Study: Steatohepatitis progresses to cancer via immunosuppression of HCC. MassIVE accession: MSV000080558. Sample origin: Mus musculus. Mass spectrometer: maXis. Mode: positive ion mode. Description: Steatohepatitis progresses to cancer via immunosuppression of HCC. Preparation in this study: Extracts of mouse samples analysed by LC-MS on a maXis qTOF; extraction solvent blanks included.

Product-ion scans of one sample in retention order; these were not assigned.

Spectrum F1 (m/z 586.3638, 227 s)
masses = np.array([86.098, 87.059, 118.083, 129.103, 136.076, 150.060, 159.091, 183.148, 187.106, 199.179, 200.184, 213.157, 215.140, 227.142, 227.174, 228.176, 229.152, 243.133, 247.110, 248.110, 249.103, 271.117, 340.264, 341.255, 342.231, 360.194, 582.841, 583.237, 583.309, 583.363, 583.566, 583.672, 584.047, 584.300, 584.360, 586.363])
heights = np.array([185, 26, 25, 31, 46, 23, 50, 33, 35, 198, 28, 24, 51, 35, 229, 75, 116, 41, 1000, 126, 43, 24, 50, 23, 32, 80, 26, 28, 44, 26, 40, 27, 33, 39, 40, 392])

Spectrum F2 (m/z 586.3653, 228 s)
masses = np.array([86.098, 120.082, 129.103, 130.085, 150.133, 159.083, 171.084, 175.116, 199.107, 199.180, 210.046, 213.160, 215.143, 227.174, 229.154, 230.165, 243.129, 244.131, 247.111, 247.303, 248.113, 249.103, 324.145, 340.257, 341.266, 342.237, 360.194, 361.197, 520.263, 533.292, 574.309, 583.246, 583.320, 583.931, 584.351, 586.367])
heights = np.array([147, 66, 89, 42, 44, 46, 58, 41, 46, 288, 68, 49, 66, 269, 237, 53, 49, 69, 1000, 47, 80, 90, 58, 104, 42, 45, 69, 48, 48, 44, 47, 60, 84, 56, 86, 425])

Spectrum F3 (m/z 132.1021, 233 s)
masses = np.array([86.097, 101.015, 113.966, 132.103])
heights = np.array([457, 167, 143, 1000])

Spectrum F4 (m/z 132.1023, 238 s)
masses = np.array([86.100, 86.982, 87.100, 88.010, 108.961, 112.028, 113.961, 115.967, 132.105])
heights = np.array([387, 115, 111, 105, 75, 98, 148, 59, 1000])

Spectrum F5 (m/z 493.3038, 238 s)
masses = np.array([86.099, 116.069, 120.082, 129.105, 132.103, 136.075, 158.093, 159.088, 160.132, 175.120, 191.088, 207.112, 207.152, 208.117, 209.079, 213.156, 229.100, 231.164, 234.174, 235.108, 236.115, 259.200, 260.204, 274.109, 317.064, 334.178, 360.225, 446.172, 446.249, 453.217, 456.247, 469.907, 487.882, 490.287, 491.229, 491.320])
heights = np.array([653, 209, 170, 217, 292, 834, 191, 170, 296, 181, 137, 870, 137, 303, 181, 170, 137, 188, 148, 953, 224, 581, 209, 152, 137, 1000, 155, 141, 159, 148, 199, 155, 159, 209, 235, 242])

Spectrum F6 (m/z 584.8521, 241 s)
masses = np.array([86.099, 120.081, 136.076, 141.067, 159.092, 160.083, 175.123, 187.106, 199.180, 201.112, 211.139, 215.146, 227.081, 228.181, 229.149, 230.079, 328.070, 340.175, 343.172, 374.168, 410.145, 463.287, 465.311, 493.292, 509.233, 540.753, 542.606, 547.720, 556.236, 557.774, 574.758, 582.211, 582.294, 582.324, 583.326, 584.852])
heights = np.array([1000, 449, 261, 202, 316, 216, 202, 564, 542, 298, 284, 312, 174, 202, 183, 220, 202, 183, 266, 284, 197, 183, 188, 197, 197, 206, 220, 220, 252, 188, 183, 275, 477, 495, 252, 816])

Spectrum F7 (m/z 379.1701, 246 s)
masses = np.array([86.099, 87.097, 105.067, 110.072, 114.072, 127.087, 130.068, 145.061, 160.131, 168.136, 171.104, 172.073, 173.083, 174.096, 174.992, 177.168, 180.077, 188.113, 202.089, 202.121, 203.001, 203.123, 206.088, 216.139, 217.144, 218.150, 232.145, 234.095, 246.064, 253.089, 306.190, 312.109, 324.131, 356.686, 361.194, 379.167])
heights = np.array([36, 51, 34, 39, 46, 38, 32, 34, 98, 31, 36, 46, 62, 51, 37, 33, 31, 48, 45, 1000, 32, 122, 37, 281, 276, 49, 36, 46, 36, 38, 40, 41, 40, 52, 38, 341])

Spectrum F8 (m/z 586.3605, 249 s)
masses = np.array([120.082, 164.073, 183.150, 211.125, 217.133, 229.155, 245.129, 269.127, 283.146, 343.166, 344.168, 466.235, 467.244, 586.361])
heights = np.array([41, 34, 20, 58, 26, 64, 22, 29, 22, 1000, 68, 63, 42, 129])

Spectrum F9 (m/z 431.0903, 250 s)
masses = np.array([86.096, 122.074, 136.048, 143.011, 149.054, 168.064, 171.103, 173.136, 178.059, 234.020, 236.023, 244.106, 245.100, 257.045, 259.192, 262.017, 267.042, 270.040, 274.146, 286.066, 293.205, 303.169, 309.208, 310.053, 312.068, 328.066, 336.134, 356.053, 360.422, 378.679, 401.128, 412.157, 414.240, 428.213, 429.238, 431.092])
heights = np.array([198, 115, 92, 103, 101, 106, 134, 103, 103, 388, 137, 103, 120, 103, 89, 302, 92, 117, 112, 95, 204, 120, 106, 1000, 179, 184, 92, 103, 103, 106, 98, 106, 109, 103, 201, 986])

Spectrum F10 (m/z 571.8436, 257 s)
masses = np.array([84.042, 86.098, 101.069, 120.083, 136.077, 173.128, 199.181, 201.128, 211.143, 227.177, 229.157, 278.044, 308.136, 373.152, 377.210, 392.173, 397.098, 448.169, 450.229, 455.967, 492.245, 506.259, 516.314, 526.506, 535.517, 556.340, 559.290, 563.972, 569.320, 569.359, 570.004, 570.114, 570.165, 570.264, 570.336, 571.841])
heights = np.array([130, 443, 140, 109, 260, 137, 211, 137, 117, 160, 242, 127, 125, 102, 150, 127, 107, 102, 130, 104, 115, 132, 107, 173, 115, 125, 117, 125, 104, 173, 102, 122, 107, 122, 221, 1000])

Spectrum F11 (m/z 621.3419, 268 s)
masses = np.array([86.098, 158.089, 185.165, 227.177, 229.118, 244.126, 247.110, 261.160, 266.155, 272.177, 284.142, 285.149, 289.160, 303.164, 311.183, 313.120, 334.158, 340.174, 370.203, 370.688, 392.154, 415.152, 441.199, 448.093, 552.980, 553.779, 560.290, 569.579, 571.313, 575.828, 583.187, 595.333, 618.352, 619.271, 619.669, 621.351])
heights = np.array([711, 164, 177, 174, 210, 141, 1000, 298, 167, 121, 151, 171, 121, 131, 118, 131, 121, 148, 180, 148, 121, 157, 131, 128, 144, 141, 167, 151, 243, 128, 131, 128, 249, 121, 125, 223])

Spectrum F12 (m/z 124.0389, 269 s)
masses = np.array([107.062, 124.039])
heights = np.array([24, 1000])

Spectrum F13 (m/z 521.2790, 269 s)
masses = np.array([86.098, 120.079, 121.085, 129.103, 130.057, 137.029, 175.121, 177.110, 184.080, 187.070, 203.147, 209.102, 212.116, 227.081, 232.135, 309.193, 319.173, 324.132, 335.203, 339.703, 377.188, 396.746, 432.255, 442.212, 442.725, 473.280, 485.330, 492.199, 501.315, 510.207, 515.744, 516.258, 516.754, 518.204, 518.344, 521.282])
heights = np.array([1000, 800, 148, 206, 135, 135, 148, 194, 174, 216, 177, 268, 145, 190, 277, 161, 313, 242, 139, 674, 187, 219, 436, 465, 303, 142, 152, 148, 184, 194, 190, 171, 200, 142, 197, 200])

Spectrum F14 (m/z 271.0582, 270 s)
masses = np.array([85.064, 86.033, 124.024, 126.033, 142.042, 142.072, 145.100, 149.011, 149.086, 169.062, 180.959, 186.984, 197.062, 209.138, 213.040, 215.039, 226.066, 228.166, 229.038, 229.228, 239.172, 241.042, 247.097, 254.219, 271.058])
heights = np.array([54, 49, 44, 87, 56, 94, 47, 37, 59, 35, 35, 77, 49, 61, 61, 47, 70, 89, 40, 96, 66, 70, 63, 52, 1000])

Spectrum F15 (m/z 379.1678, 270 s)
masses = np.array([93.056, 109.100, 119.087, 127.040, 129.107, 145.080, 146.103, 159.104, 172.077, 173.081, 174.095, 176.108, 188.108, 201.121, 202.123, 202.180, 203.070, 203.126, 216.135, 217.147, 239.090, 246.159, 250.122, 272.159, 275.213, 289.121, 300.105, 311.059, 316.132, 323.125, 359.206, 363.294, 366.168, 370.676, 377.226, 379.164])
heights = np.array([84, 96, 128, 84, 113, 101, 84, 93, 133, 145, 348, 90, 99, 128, 884, 101, 96, 128, 281, 284, 81, 84, 90, 81, 104, 96, 87, 93, 101, 122, 104, 84, 101, 125, 154, 1000])

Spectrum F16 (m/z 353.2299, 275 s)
masses = np.array([82.064, 119.010, 149.128, 169.136, 179.081, 190.134, 206.956, 210.093, 213.081, 222.149, 223.012, 235.128, 249.158, 261.110, 269.180, 272.211, 282.129, 283.054, 294.241, 295.126, 296.684, 300.087, 301.697, 302.149, 303.119, 309.229, 315.176, 325.882, 326.907, 333.199, 334.206, 337.235, 342.691, 348.193, 351.215, 353.228])
heights = np.array([51, 46, 62, 79, 53, 44, 62, 55, 53, 88, 46, 46, 59, 46, 44, 57, 51, 44, 57, 53, 46, 73, 75, 44, 94, 55, 51, 75, 55, 53, 53, 92, 59, 68, 92, 1000])

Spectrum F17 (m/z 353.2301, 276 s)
masses = np.array([84.044, 127.091, 131.009, 156.078, 171.110, 174.007, 176.034, 176.081, 182.052, 187.975, 201.127, 204.050, 210.134, 211.148, 216.159, 221.116, 227.134, 232.085, 255.111, 259.142, 262.136, 263.058, 265.103, 272.156, 283.098, 291.107, 297.268, 306.171, 322.094, 328.166, 331.190, 333.119, 351.149, 351.210, 351.293, 353.226])
heights = np.array([76, 81, 67, 65, 73, 73, 62, 65, 96, 84, 79, 98, 90, 67, 62, 65, 67, 73, 84, 62, 65, 81, 65, 73, 118, 84, 73, 81, 70, 84, 65, 76, 73, 98, 107, 1000])

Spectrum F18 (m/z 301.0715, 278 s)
masses = np.array([83.037, 119.114, 142.087, 151.150, 159.992, 161.101, 164.977, 177.156, 184.993, 209.117, 213.052, 218.074, 229.049, 241.057, 252.110, 253.195, 257.045, 258.054, 259.057, 267.004, 278.931, 279.135, 281.117, 282.017, 283.155, 286.053, 286.171, 301.073])
heights = np.array([49, 56, 54, 81, 74, 61, 34, 78, 66, 56, 61, 39, 39, 49, 56, 69, 81, 177, 42, 39, 51, 61, 54, 39, 56, 228, 76, 1000])

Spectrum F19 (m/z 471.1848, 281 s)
masses = np.array([87.101, 116.034, 129.070, 129.103, 134.051, 137.048, 164.113, 175.120, 179.070, 186.113, 212.108, 213.081, 223.050, 231.054, 266.123, 281.100, 282.899, 293.178, 299.083, 299.111, 307.138, 335.174, 351.078, 367.135, 371.216, 377.118, 436.337, 455.278, 463.208, 464.458, 465.708, 468.278, 469.118, 469.225, 469.329, 471.184])
heights = np.array([85, 87, 96, 82, 93, 93, 87, 96, 104, 90, 82, 96, 87, 101, 90, 310, 85, 107, 99, 262, 82, 85, 85, 203, 104, 82, 96, 87, 99, 96, 93, 149, 155, 121, 93, 1000])

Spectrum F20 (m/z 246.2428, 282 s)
masses = np.array([86.098, 125.097, 126.094, 152.074, 162.016, 162.091, 165.989, 167.017, 171.158, 184.072, 192.134, 211.927, 212.021, 222.105, 229.234, 243.129, 246.242])
heights = np.array([101, 90, 86, 104, 97, 112, 63, 75, 86, 108, 56, 45, 116, 90, 67, 93, 1000])

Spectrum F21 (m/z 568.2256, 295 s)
masses = np.array([136.920, 158.084, 232.176, 242.050, 273.115, 361.665, 373.274, 385.109, 391.197, 393.210, 394.214, 395.212, 406.490, 409.200, 411.219, 411.298, 412.224, 413.250, 429.232, 430.235, 447.248, 448.245, 449.241, 465.257, 491.176, 509.186, 511.194, 527.197, 528.203, 531.181, 545.124, 545.208, 546.212, 547.209, 562.645, 565.290])
heights = np.array([35, 38, 30, 33, 52, 43, 47, 30, 51, 191, 67, 37, 31, 57, 772, 30, 111, 41, 274, 115, 238, 137, 46, 83, 60, 132, 40, 769, 167, 36, 53, 1000, 307, 112, 42, 40])

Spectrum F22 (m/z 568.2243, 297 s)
masses = np.array([183.113, 268.116, 303.126, 319.171, 350.686, 359.076, 364.748, 393.208, 394.205, 410.083, 411.222, 412.229, 413.252, 429.229, 430.231, 447.257, 448.240, 465.253, 466.267, 469.301, 483.019, 487.311, 491.172, 509.184, 510.196, 517.402, 527.197, 527.344, 528.201, 529.211, 545.150, 545.207, 546.204, 547.211, 565.359, 568.218])
heights = np.array([43, 47, 69, 61, 47, 45, 50, 129, 68, 47, 519, 88, 74, 270, 105, 111, 89, 66, 45, 100, 46, 114, 65, 88, 73, 46, 620, 50, 319, 82, 63, 1000, 160, 82, 97, 57])

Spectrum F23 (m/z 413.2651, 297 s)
masses = np.array([86.096, 105.071, 117.068, 123.116, 126.021, 129.109, 170.114, 189.104, 199.108, 205.072, 217.193, 233.153, 271.147, 280.160, 284.232, 288.146, 301.110, 307.104, 308.155, 319.188, 323.245, 329.955, 332.154, 359.257, 366.235, 375.212, 377.270, 384.012, 389.116, 394.225, 395.166, 401.242, 411.218, 411.323, 411.698, 413.264])
heights = np.array([59, 59, 64, 68, 64, 71, 55, 55, 77, 64, 66, 52, 57, 55, 73, 89, 89, 87, 68, 55, 66, 75, 59, 64, 52, 91, 59, 55, 52, 68, 61, 64, 64, 80, 73, 1000])

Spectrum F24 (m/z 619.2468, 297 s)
masses = np.array([84.079, 86.098, 131.085, 136.072, 149.013, 182.103, 187.113, 229.122, 245.946, 247.932, 296.163, 296.235, 337.163, 393.214, 394.213, 409.117, 411.221, 412.221, 413.263, 421.177, 429.226, 430.232, 447.236, 448.242, 465.255, 491.178, 496.230, 509.183, 516.718, 527.195, 529.198, 540.779, 545.207, 556.245, 617.330, 619.250])
heights = np.array([196, 138, 131, 123, 127, 123, 146, 123, 123, 138, 161, 131, 127, 269, 173, 161, 400, 138, 146, 127, 235, 269, 431, 281, 150, 219, 127, 200, 123, 550, 142, 181, 662, 185, 250, 1000])

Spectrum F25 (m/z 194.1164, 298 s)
masses = np.array([120.041, 127.075, 131.002, 133.085, 136.048, 140.028, 141.972, 149.013, 151.950, 157.007, 185.096, 190.040, 194.119])
heights = np.array([101, 97, 81, 101, 89, 181, 149, 101, 105, 117, 93, 129, 1000])

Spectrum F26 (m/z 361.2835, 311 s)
masses = np.array([81.074, 105.070, 116.061, 117.078, 121.098, 128.061, 131.082, 135.078, 137.099, 147.117, 149.066, 151.074, 152.070, 155.055, 176.020, 191.021, 200.031, 203.115, 203.177, 227.111, 229.161, 233.144, 264.141, 273.188, 276.161, 284.178, 307.131, 323.201, 325.161, 339.216, 343.733, 344.217, 344.259, 359.148, 359.188, 361.288])
heights = np.array([46, 40, 57, 90, 59, 53, 65, 42, 44, 55, 74, 48, 48, 55, 50, 44, 72, 65, 42, 50, 51, 46, 46, 82, 67, 57, 70, 61, 55, 80, 46, 61, 103, 48, 63, 1000])

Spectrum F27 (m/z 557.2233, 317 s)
masses = np.array([83.085, 109.098, 112.048, 135.040, 146.060, 149.092, 195.067, 197.031, 199.155, 214.133, 248.067, 281.100, 293.045, 305.253, 325.209, 336.136, 350.198, 356.273, 363.304, 365.263, 367.137, 381.338, 381.726, 385.140, 390.910, 417.256, 472.179, 478.291, 504.311, 507.180, 519.306, 520.344, 548.684, 555.324, 555.379, 557.223])
heights = np.array([54, 63, 65, 67, 77, 56, 71, 71, 63, 61, 61, 121, 54, 71, 65, 58, 67, 75, 73, 58, 257, 94, 56, 61, 67, 77, 121, 79, 61, 67, 56, 79, 67, 188, 71, 1000])

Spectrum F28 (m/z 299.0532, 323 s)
masses = np.array([77.007, 82.936, 93.069, 119.048, 123.003, 133.087, 142.131, 162.991, 170.013, 181.097, 185.999, 191.174, 195.063, 206.966, 223.133, 234.015, 242.046, 252.115, 253.253, 257.250, 269.046, 270.049, 274.037, 274.145, 278.133, 282.134, 286.864, 290.130, 299.052])
heights = np.array([94, 56, 56, 70, 84, 80, 94, 66, 80, 52, 101, 42, 80, 80, 84, 77, 56, 119, 84, 136, 119, 98, 63, 87, 42, 87, 77, 66, 1000])

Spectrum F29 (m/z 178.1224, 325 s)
masses = np.array([84.959, 98.979, 100.993, 114.973, 119.846, 120.057, 121.066, 149.019, 155.973, 165.065, 166.053, 167.025, 172.917, 178.121])
heights = np.array([72, 139, 105, 77, 53, 96, 215, 96, 86, 153, 153, 91, 191, 1000])

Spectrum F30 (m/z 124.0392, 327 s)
masses = np.array([113.962, 124.039])
heights = np.array([31, 1000])
